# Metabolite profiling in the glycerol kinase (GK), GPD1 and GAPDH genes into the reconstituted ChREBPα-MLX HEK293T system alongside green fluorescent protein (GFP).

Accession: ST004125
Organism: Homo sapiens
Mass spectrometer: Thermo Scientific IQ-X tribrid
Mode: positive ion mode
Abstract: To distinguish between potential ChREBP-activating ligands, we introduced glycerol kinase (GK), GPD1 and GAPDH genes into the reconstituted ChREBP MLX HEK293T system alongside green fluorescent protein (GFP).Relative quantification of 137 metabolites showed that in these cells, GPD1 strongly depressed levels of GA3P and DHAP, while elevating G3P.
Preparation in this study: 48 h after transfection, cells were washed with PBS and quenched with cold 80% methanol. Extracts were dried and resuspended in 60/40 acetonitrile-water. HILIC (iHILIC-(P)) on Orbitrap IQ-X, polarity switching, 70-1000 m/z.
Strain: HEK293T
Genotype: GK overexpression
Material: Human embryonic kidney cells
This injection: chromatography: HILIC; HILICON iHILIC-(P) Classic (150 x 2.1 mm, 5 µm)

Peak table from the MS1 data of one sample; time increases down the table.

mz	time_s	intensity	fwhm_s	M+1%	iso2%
621.194	609	3.6e4	9	-	-
949.970	609	3.0e4	6	-	-
524.956	610	5.7e5	8	21	16
606.085	610	5.4e5	9	20	5
604.923	610	4.5e4	13	23	-
152.057	610	3.3e4	9	-	-
340.064	612	8.0e4	9	-	-
104.110	613	4.0e4	9	-	-
257.150	613	3.9e4	69	-	-
969.194	615	3.2e4	17	-	-
775.213	617	4.0e4	8	-	-
368.042	617	3.5e4	8	-	-
969.336	617	3.1e4	9	-	-
188.116	618	1.6e5	8	19	-
375.225	618	1.0e5	8	-	-
150.055	618	7.4e4	168	-	-
266.056	618	6.9e4	11	-	-
609.940	618	6.4e4	8	25	-
161.129	618	5.1e4	22	-	-
383.129	618	5.0e4	11	-	-
144.102	618	3.6e4	11	-	-
188.176	620	7.3e4	11	-	-
234.077	620	5.5e4	11	-	-
250.082	620	5.0e4	11	-	-
587.970	620	4.9e4	9	-	-
76.076	623	2.2e5	11	-	-
243.027	623	8.3e4	8	-	-
251.167	623	6.7e4	24	29	-
340.020	623	5.1e4	14	-	-
788.946	623	5.1e4	6	-	-
400.942	623	5.0e4	6	-	-
101.107	623	3.9e4	32	-	-
416.916	623	3.7e4	6	-	-
251.175	623	3.6e4	11	-	-
132.071	623	3.3e4	9	-	-
788.812	623	3.0e4	16	106	-
344.050	624	4.1e4	8	-	-
378.960	626	1.9e5	9	-	-
263.088	626	8.6e4	8	-	-
702.981	626	5.7e4	11	-	-
